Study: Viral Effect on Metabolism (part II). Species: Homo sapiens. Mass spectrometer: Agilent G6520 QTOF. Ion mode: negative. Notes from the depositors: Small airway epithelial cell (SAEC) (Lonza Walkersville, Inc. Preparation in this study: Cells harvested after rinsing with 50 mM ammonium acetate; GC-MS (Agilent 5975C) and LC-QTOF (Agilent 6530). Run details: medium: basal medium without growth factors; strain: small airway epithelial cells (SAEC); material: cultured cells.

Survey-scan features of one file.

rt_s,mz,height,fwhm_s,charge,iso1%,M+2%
657,565.104,2.5e3,17,-,-,-
657,737.040,1.8e3,16,-,-,-
657,473.115,1.3e3,23,-,-,-
657,349.023,1.3e3,19,-,-,-
657,307.026,1.3e3,9,-,-,-
657,780.889,1.2e3,20,-,-,-
657,177.989,1.1e3,7,-,-,-
657,375.000,1.1e3,21,-,-,-
657,367.046,1.1e3,21,-,-,-
658,525.112,3.0e3,17,-,-,-
658,249.080,2.8e3,42,-,-,-
658,227.196,2.7e3,10,-,-,-
658,521.029,2.3e3,22,-,-,-
658,537.060,1.7e3,17,-,-,-
658,714.911,1.4e3,22,-,-,-
658,168.083,1.3e3,22,-,-,-
658,663.366,1.3e3,25,-,-,-
658,501.153,1.3e3,16,-,-,-
658,395.189,1.2e3,14,-,-,-
658,401.116,1.2e3,16,-,-,-
658,391.018,1.1e3,37,-,-,-
658,603.025,1.1e3,17,-,-,-
659,205.053,3.1e3,67,-,-,-
659,455.057,2.8e3,22,-,-,-
659,253.074,2.4e3,97,-,-,-
659,671.069,1.8e3,22,-,-,-
659,286.903,1.5e3,14,-,-,-
659,199.170,1.5e3,153,-,-,-
659,579.074,1.5e3,18,-,-,-
659,777.030,1.1e3,12,-,-,-
659,469.035,1.1e3,7,-,-,-
660,163.049,3.4e3,31,-,-,-
660,631.074,2.0e3,16,-,-,-
660,358.168,1.9e3,56,-,-,-
660,245.046,1.7e3,28,-,-,-
660,461.288,1.5e3,14,-,-,-
660,243.071,1.3e3,6,-,-,-
660,334.139,1.2e3,42,-,-,-
660,466.962,1.1e3,6,-,-,-
660,389.029,1.1e3,51,-,-,-
660,213.085,1.1e3,31,-,-,-
661,146.046,2.4e3,30,-,-,-
661,516.952,2.2e3,30,-,-,-
661,341.072,2.1e3,5,-,-,-
661,165.062,1.6e3,41,-,-,-
661,281.110,1.2e3,21,-,-,-
661,423.101,1.1e3,8,-,-,-
661,165.017,1.1e3,27,-,-,-
661,194.985,1.1e3,33,-,-,-
662,544.984,2.1e3,35,-,-,-
662,579.079,1.1e3,20,-,-,-
662,434.288,1.1e3,5,-,-,-
663,532.971,1.9e3,8,-,-,-
663,229.082,1.7e3,9,-,-,-
663,307.028,1.4e3,17,-,-,-
663,275.102,1.2e3,23,-,-,-
663,405.184,1.1e3,7,-,-,-
663,594.951,1.1e3,13,-,-,-
663,262.076,1.1e3,22,-,-,-
664,330.982,1.9e3,119,-,-,-
664,274.055,1.5e3,21,-,-,-
664,518.957,1.5e3,29,-,-,-
664,415.139,1.2e3,5,-,-,-
664,454.985,1.1e3,4,-,-,-
665,222.931,1.9e3,74,-,-,-
666,431.097,2.1e3,34,-,-,-
666,261.061,1.4e3,24,-,-,-
666,194.058,1.2e3,21,-,-,-
668,255.025,1.9e3,22,-,-,-
668,269.037,1.6e3,11,-,-,-
669,254.960,1.7e3,44,-,-,-
669,248.047,1.1e3,22,-,-,-
669,337.031,1.1e3,29,-,-,-
670,352.860,2.3e3,73,-,-,-
670,217.083,1.8e3,7,-,-,-
670,220.065,1.6e3,31,-,-,-
670,275.105,1.1e3,10,-,-,-
671,209.069,2.1e3,82,-,-,-
671,242.948,1.9e3,49,-,-,-
672,156.954,3.0e3,120,-,-,-
672,217.085,1.7e3,29,-,-,-
672,286.907,1.4e3,10,-,-,-
672,382.989,1.3e3,13,-,-,-
672,540.822,1.2e3,16,-,-,-
672,365.249,1.1e3,13,-,-,-
673,194.941,2.2e3,21,-,-,-
674,416.889,1.5e3,10,-,-,-
674,192.033,1.4e3,42,-,-,-
674,235.182,1.4e3,5,-,-,-
675,177.985,1.6e3,95,-,-,-
675,532.958,1.2e3,18,-,-,-
675,271.026,1.2e3,9,-,-,-
676,345.069,2.5e3,11,-,-,-
676,277.022,1.5e3,22,-,-,-
676,121.030,1.3e3,49,-,-,-
676,584.953,1.1e3,4,-,-,-
677,274.052,2.0e3,11,-,-,-
677,255.027,1.6e3,12,-,-,-
677,384.948,1.4e3,19,-,-,-
677,334.144,1.1e3,8,-,-,-
678,609.360,1.2e3,11,-,-,-
678,466.959,1.2e3,15,-,-,-
678,518.954,1.2e3,12,-,-,-
678,258.048,1.2e3,31,-,-,-
679,143.107,1.9e3,105,-,-,-
679,115.076,1.1e3,135,-,-,-
679,340.990,1.1e3,13,-,-,-
679,444.976,1.1e3,12,-,-,-
680,390.251,1.5e3,42,-,-,-
680,238.957,1.5e3,38,-,-,-
681,544.987,1.4e3,11,-,-,-
681,479.015,1.3e3,27,-,-,-
681,476.180,1.1e3,15,-,-,-
681,112.985,1.1e3,94,-,-,-
683,239.089,2.3e3,12,-,-,-
683,134.973,1.7e3,145,-,-,-
683,365.256,1.1e3,15,-,-,-
684,392.932,1.8e3,10,-,-,-
684,245.046,1.6e3,33,-,-,-
684,307.030,1.4e3,7,-,-,-
684,382.986,1.2e3,20,-,-,-
685,255.024,1.8e3,23,-,-,-
685,201.025,1.3e3,8,-,-,-
686,218.989,1.2e3,8,-,-,-
686,458.904,1.2e3,12,-,-,-
686,275.053,1.1e3,12,-,-,-
687,473.281,1.6e3,17,-,-,-
687,343.129,1.2e3,13,-,-,-
687,418.252,1.1e3,80,-,-,-
688,307.027,1.6e3,41,-,-,-
688,165.017,1.3e3,19,-,-,-
688,242.948,1.0e3,28,-,-,-
689,489.284,1.7e3,42,1,39,-
689,372.997,1.7e3,10,-,-,-
689,347.213,1.1e3,13,-,-,-
690,349.031,1.3e3,45,-,-,-
691,262.073,1.3e3,68,-,-,-
692,276.942,1.8e3,110,-,-,-
692,380.975,1.2e3,19,-,-,-
692,494.974,1.1e3,34,-,-,-
693,291.095,2.0e3,10,-,-,-
693,518.960,1.1e3,24,-,-,-
694,430.972,1.6e3,27,-,-,-
694,261.126,1.2e3,53,-,-,-
695,280.978,2.9e3,47,-,-,-
695,243.074,1.8e3,63,-,-,-
695,239.091,1.5e3,27,-,-,-
695,392.936,1.4e3,20,-,-,-
695,391.241,1.2e3,46,-,-,-
695,365.242,1.2e3,11,-,-,-
696,263.010,3.1e3,22,-,-,-
696,225.078,1.3e3,20,-,-,-
696,439.032,1.3e3,11,-,-,-
696,334.143,1.1e3,14,-,-,-
697,373.056,1.6e3,6,-,-,-
698,489.287,1.9e3,5,1,42,-
699,350.868,2.1e3,103,-,-,-
699,163.052,1.2e3,6,-,-,-
700,513.292,1.5e3,46,-,-,-
700,392.876,1.3e3,13,-,-,-
700,232.922,1.1e3,7,-,-,-
701,360.989,1.7e3,87,-,-,-
702,983.999,2.5e3,9,-,-,-
702,416.842,1.9e3,82,-,-,-
702,241.217,1.7e3,124,-,-,-
702,195.051,1.6e3,30,-,-,-
702,384.951,1.4e3,45,-,-,-
702,326.907,1.3e3,103,-,-,-
703,494.290,1.2e3,12,-,-,-
703,531.286,1.2e3,46,-,-,-
703,706.992,1.1e3,110,-,-,-
703,267.035,1.1e3,37,-,-,-
704,373.001,1.8e3,28,-,-,-
704,514.297,1.7e3,46,-,-,-
704,286.101,1.4e3,60,-,-,-
705,344.960,2.9e3,18,-,-,-
705,368.916,1.7e3,45,-,-,-
705,291.099,1.6e3,10,-,-,-
705,609.352,1.3e3,48,-,-,-
705,238.956,1.1e3,20,-,-,-
706,325.024,1.3e3,6,-,-,-
706,273.033,1.2e3,8,-,-,-
707,286.913,2.2e3,52,-,-,-
707,196.987,1.2e3,7,-,-,-
707,253.219,1.1e3,8,-,-,-
708,461.288,1.8e3,45,-,-,-
708,255.025,1.4e3,6,-,-,-
708,432.263,1.3e3,78,-,-,-
708,296.941,1.1e3,14,-,-,-
709,302.947,2.1e3,111,-,-,-
709,178.983,1.4e3,116,-,-,-
709,444.973,1.2e3,32,-,-,-
709,373.052,1.1e3,17,-,-,-
710,225.080,1.6e3,21,-,-,-
711,194.055,1.1e3,30,-,-,-
711,662.365,1.1e3,43,-,-,-
712,450.920,1.1e3,24,-,-,-
713,253.074,2.3e3,16,-,-,-
713,235.181,2.1e3,75,-,-,-
713,310.925,1.4e3,5,-,-,-
713,414.253,1.4e3,94,-,-,-
713,232.922,1.1e3,6,-,-,-
713,278.926,1.1e3,8,-,-,-
714,345.011,2.5e3,18,-,-,-
714,489.285,2.4e3,18,1,47,-
714,165.020,1.3e3,24,-,-,-
716,174.059,2.3e3,137,-,-,-
716,248.046,1.4e3,34,-,-,-
716,218.986,1.1e3,34,-,-,-
717,254.957,2.4e3,27,-,-,-
717,255.023,1.4e3,22,-,-,-
718,214.939,2.5e3,60,-,-,-
718,220.943,2.2e3,62,-,-,-
718,426.962,1.4e3,15,-,-,-
718,366.843,1.0e3,52,-,-,-
719,380.972,1.2e3,14,-,-,-
719,516.297,1.1e3,6,-,-,-
720,320.997,1.4e3,52,-,-,-
720,196.989,1.1e3,33,-,-,-
721,94.981,2.7e3,120,-,-,-
721,176.928,1.2e3,73,-,-,-
722,501.272,1.1e3,22,-,-,-
723,286.916,2.2e3,34,-,-,-
723,291.096,1.7e3,28,-,-,-
723,225.082,1.3e3,22,-,-,-
723,432.818,1.3e3,7,-,-,-
724,263.009,1.9e3,6,-,-,-
724,476.316,1.1e3,18,-,-,-
724,449.169,1.1e3,8,-,-,-
724,210.915,1.1e3,19,-,-,-
725,531.289,1.3e3,22,-,-,-
725,248.048,1.1e3,17,-,-,-
725,296.937,1.1e3,10,-,-,-
726,180.953,2.0e3,148,-,-,-
726,220.065,1.7e3,97,-,-,-
727,345.086,1.9e3,21,-,-,-
727,192.069,1.9e3,134,-,-,-
727,435.288,1.4e3,6,-,-,-
727,260.881,1.2e3,41,-,-,-
728,326.851,2.1e3,32,-,-,-
728,275.054,1.2e3,44,-,-,-
730,209.069,2.4e3,77,-,-,-
730,136.937,2.0e3,139,-,-,-
730,360.986,1.5e3,26,-,-,-
730,476.328,1.3e3,8,-,-,-
731,983.995,1.2e3,16,-,-,-
731,231.981,1.2e3,39,-,-,-
732,211.065,1.5e3,89,-,-,-
732,475.298,1.4e3,61,-,-,-
732,391.246,1.2e3,46,-,-,-
733,339.041,1.5e3,23,-,-,-
733,399.146,1.3e3,13,-,-,-
734,165.036,2.1e3,14,-,-,-
734,225.079,1.6e3,26,-,-,-
734,199.170,1.6e3,64,-,-,-
734,278.922,1.2e3,7,-,-,-
735,635.357,1.7e3,82,-,-,-
735,529.285,1.6e3,112,-,-,-
735,238.902,1.4e3,43,-,-,-
735,471.262,1.3e3,20,-,-,-
735,460.308,1.1e3,12,-,-,-
736,152.031,1.8e3,28,-,-,-
736,473.272,1.6e3,7,-,-,-
736,211.067,1.5e3,10,-,-,-
736,512.319,1.2e3,29,-,-,-
736,608.382,1.2e3,130,-,-,-
736,334.143,1.1e3,57,-,-,-
737,463.291,1.5e3,14,-,-,-
737,388.134,1.4e3,69,-,-,-
737,173.957,1.3e3,90,-,-,-
737,308.097,1.2e3,10,-,-,-
738,444.244,1.5e3,32,-,-,-
738,174.953,1.4e3,21,-,-,-
738,394.974,1.1e3,52,-,-,-
739,461.286,2.1e3,19,-,-,-
739,261.058,1.6e3,64,-,-,-
739,345.007,1.4e3,9,-,-,-
739,196.055,1.1e3,10,-,-,-
740,494.297,1.5e3,119,-,-,-
740,368.916,1.3e3,12,-,-,-
740,253.218,1.2e3,21,-,-,-
741,289.077,2.5e3,11,-,-,-
741,253.072,2.1e3,31,-,-,-
741,270.938,1.9e3,18,-,-,-
741,192.957,1.4e3,44,-,-,-
741,339.034,1.4e3,53,-,-,-
741,468.275,1.3e3,6,-,-,-
741,286.101,1.2e3,25,-,-,-
741,502.256,1.2e3,21,-,-,-
742,511.323,3.4e3,50,-,-,-
742,130.993,1.8e3,169,-,-,-
742,337.233,1.3e3,49,-,-,-
742,357.216,1.2e3,23,-,-,-
743,248.044,1.5e3,19,-,-,-
744,515.294,2.8e3,107,1,49,-
745,280.982,2.3e3,53,-,-,-
745,486.256,1.1e3,13,-,-,-
746,201.025,2.9e3,48,-,-,-
746,470.255,2.3e3,112,-,-,-
746,513.295,1.8e3,49,-,-,-
746,663.354,1.7e3,12,-,-,-
746,380.978,1.1e3,41,-,-,-
747,232.918,1.4e3,21,-,-,-
748,471.263,1.6e3,18,-,-,-
748,339.041,1.5e3,9,-,-,-
748,780.027,1.2e3,218,-,-,-
748,265.146,1.1e3,10,-,-,-
749,194.940,2.6e3,109,-,-,-
749,273.034,2.0e3,5,-,-,-
749,463.285,1.7e3,19,-,-,-
750,274.054,2.3e3,89,-,-,-
750,217.003,2.1e3,67,-,-,-
750,345.088,1.8e3,46,-,-,-
750,472.253,1.7e3,113,-,-,-
750,248.047,1.4e3,20,-,-,-
750,263.041,1.2e3,18,-,-,-
750,203.054,1.1e3,10,-,-,-
751,475.299,1.3e3,14,-,-,-
752,262.876,1.4e3,26,-,-,-
752,330.984,1.3e3,36,-,-,-
752,432.813,1.3e3,5,-,-,-
752,238.903,1.2e3,31,-,-,-
753,488.280,2.1e3,63,-,-,-
753,98.952,2.0e3,139,-,-,-
753,132.937,2.0e3,59,-,-,-
753,446.247,1.3e3,27,-,-,-
753,286.103,1.1e3,20,-,-,-
754,366.843,1.7e3,29,-,-,-
754,114.926,1.3e3,18,-,-,-
754,276.050,1.1e3,55,-,-,-
754,497.271,1.1e3,10,-,-,-
755,255.024,2.1e3,9,-,-,-
755,531.288,1.2e3,33,-,-,-
755,173.105,1.1e3,32,-,-,-
756,165.022,1.7e3,25,-,-,-
756,591.333,1.6e3,117,-,-,-
756,432.818,1.1e3,5,-,-,-
757,416.841,1.6e3,33,-,-,-
757,246.901,1.1e3,29,-,-,-
757,497.278,1.1e3,70,-,-,-
758,196.992,1.5e3,26,-,-,-
758,215.035,1.2e3,39,-,-,-
759,326.851,3.1e3,32,-,-,-
759,291.101,1.5e3,7,-,-,-
760,418.252,1.4e3,35,-,-,-
760,637.344,1.4e3,52,-,-,-
761,260.880,2.6e3,33,-,-,-
761,530.303,1.3e3,35,-,-,-
761,232.921,1.2e3,22,-,-,-
762,255.028,2.1e3,15,-,-,-
762,488.286,1.9e3,10,-,-,-
762,261.126,1.4e3,60,-,-,-
762,156.954,1.4e3,8,-,-,-
762,495.271,1.4e3,34,-,-,-
762,490.289,1.2e3,35,-,-,-
762,501.272,1.2e3,24,-,-,-
762,565.312,1.1e3,20,-,-,-
762,450.307,1.1e3,44,-,-,-
764,461.284,2.8e3,30,-,-,-
764,325.019,1.9e3,37,-,-,-
764,230.990,1.9e3,26,-,-,-
764,475.296,1.8e3,34,-,-,-
764,503.278,1.8e3,83,-,-,-
764,269.043,1.4e3,35,-,-,-
765,432.264,1.8e3,57,-,-,-
765,206.913,1.6e3,18,-,-,-
765,472.256,1.5e3,28,-,-,-
765,444.243,1.4e3,49,-,-,-
765,471.264,1.4e3,21,-,-,-
765,661.368,1.1e3,108,-,-,-
765,82.975,1.1e3,26,-,-,-
766,202.053,2.8e3,124,-,-,-
766,347.212,1.4e3,42,-,-,-
767,253.020,3.6e3,114,1,21,-
767,253.067,1.5e3,10,-,-,-
767,474.273,1.4e3,25,-,-,-
768,502.252,1.3e3,20,-,-,-
768,261.124,1.1e3,5,-,-,-
769,156.951,1.2e3,20,-,-,-
769,501.261,1.1e3,17,-,-,-
769,486.248,1.1e3,10,-,-,-
770,514.299,2.7e3,69,-,-,-
770,61.989,1.8e3,39,-,-,-
770,462.275,1.2e3,44,-,-,-
771,489.281,3.4e3,68,-,-,-
771,285.044,3.1e3,21,1,31,-
771,255.026,2.1e3,20,-,-,-
771,517.284,1.8e3,99,-,-,-
771,497.276,1.6e3,19,-,-,-
771,662.372,1.3e3,66,-,-,-
771,281.249,1.1e3,19,-,-,-
772,180.995,1.8e3,29,-,-,-
772,463.287,1.8e3,9,-,-,-
772,165.018,1.2e3,15,-,-,-
773,473.284,3.0e3,37,-,-,-
773,354.081,1.3e3,17,-,-,-
773,261.128,1.2e3,13,-,-,-
774,488.281,2.1e3,18,-,-,-
774,445.273,1.1e3,16,-,-,-
774,201.029,1.1e3,6,-,-,-
